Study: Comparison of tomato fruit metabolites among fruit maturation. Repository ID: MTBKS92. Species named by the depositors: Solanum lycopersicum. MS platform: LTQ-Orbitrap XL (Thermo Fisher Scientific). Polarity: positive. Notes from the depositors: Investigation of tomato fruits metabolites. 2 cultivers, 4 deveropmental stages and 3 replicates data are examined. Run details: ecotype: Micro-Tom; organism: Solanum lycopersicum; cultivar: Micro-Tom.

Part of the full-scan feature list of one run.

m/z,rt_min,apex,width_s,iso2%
235.175,26.03,5.0e4,20,-
235.186,26.03,4.7e4,31,-
121.122,26.03,4.3e4,155,-
478.228,26.03,3.8e4,12,-
130.050,26.10,4.8e4,563,-
652.405,26.10,4.2e4,9,-
909.111,26.13,8.3e4,9,-
198.885,26.13,3.7e4,31,-
563.294,26.13,3.5e4,8,-
909.612,26.16,1.9e5,9,-
421.748,26.16,1.7e5,11,-
355.727,26.16,1.6e5,11,-
502.775,26.16,1.0e5,11,-
909.362,26.16,9.8e4,13,-
910.112,26.16,9.2e4,9,-
111.616,26.16,8.1e4,11,-
427.144,26.16,6.1e4,11,-
111.728,26.16,3.7e4,9,-
1049.553,26.18,1.6e5,11,22
1048.569,26.18,8.1e4,14,-
533.301,26.18,7.6e4,13,-
592.421,26.18,7.4e4,11,-
938.532,26.21,8.2e4,10,-
100.389,26.23,8.2e4,11,-
100.500,26.23,3.6e4,10,-
195.088,26.29,2.1e5,18,-
194.081,26.38,6.9e4,157,-
287.055,26.38,3.6e4,13,-
1023.905,26.41,6.8e4,11,-
1024.406,26.44,1.8e5,11,-
1024.156,26.44,1.6e5,9,-
1024.906,26.44,9.8e4,13,-
235.177,26.44,4.6e4,21,-
819.415,26.47,7.2e4,148,-
1364.871,26.47,4.1e4,11,-
388.175,26.47,3.9e4,13,-
163.039,26.50,9.5e4,13,-
1046.553,26.50,8.2e4,11,-
590.405,26.50,7.3e4,11,-
532.293,26.50,6.8e4,15,-
151.096,26.50,4.7e4,133,-
661.155,26.50,4.7e4,13,-
155.107,26.50,4.5e4,138,-
216.196,26.53,6.1e4,13,-
379.573,26.53,4.7e4,13,-
195.088,26.59,2.2e5,15,-
1348.675,26.59,5.4e4,9,-
569.294,26.62,4.1e4,11,-
195.088,26.69,2.2e5,8,-
805.329,26.69,5.9e4,21,-
748.302,26.69,4.2e4,11,-
523.254,26.72,1.3e5,11,-
823.340,26.72,1.2e5,17,12
275.201,26.72,6.4e4,11,-
511.288,26.85,4.3e4,12,-
1004.543,26.88,3.2e5,12,20
548.394,26.88,1.6e5,12,-
235.184,26.91,5.1e4,27,-
899.464,26.91,4.9e4,14,-
235.176,26.91,4.8e4,15,-
582.276,26.94,1.6e5,13,-
887.500,26.94,1.2e5,10,16
1216.633,26.94,1.2e5,10,18
545.944,26.94,4.1e4,17,-
195.088,26.97,2.2e5,17,-
823.340,27.07,1.8e5,19,12
740.458,27.10,7.5e4,14,-
650.426,27.10,5.9e4,12,-
661.287,27.10,5.8e4,19,-
195.088,27.14,2.4e5,11,-
753.406,27.14,1.9e5,12,10
562.304,27.14,5.4e4,12,-
805.329,27.14,4.2e4,19,-
540.947,27.20,5.4e4,122,-
457.155,27.23,2.3e5,15,-
626.279,27.23,3.6e4,112,-
430.368,27.26,1.3e5,13,-
547.317,27.26,6.6e4,13,-
116.508,27.26,5.6e4,11,-
195.088,27.35,2.2e5,9,-
611.287,27.35,1.3e5,151,-
510.327,27.41,3.6e4,23,-
1118.723,27.45,2.0e5,127,-
1101.696,27.45,1.8e5,134,-
201.008,27.45,1.6e5,139,-
645.292,27.45,1.5e5,12,-
182.985,27.45,9.6e4,137,-
808.348,27.45,9.3e4,13,-
147.031,27.45,7.0e4,135,-
132.004,27.45,4.8e4,137,-
124.015,27.45,3.5e4,130,-
476.228,27.51,4.5e4,13,-
596.328,27.57,7.1e4,13,-
235.176,27.57,3.8e4,50,-
625.276,27.60,9.5e4,156,-
523.254,27.60,7.9e4,11,-
541.264,27.60,7.5e4,13,-
558.291,27.60,7.3e4,13,-
540.612,27.60,6.8e4,44,-
275.200,27.60,5.9e4,13,-
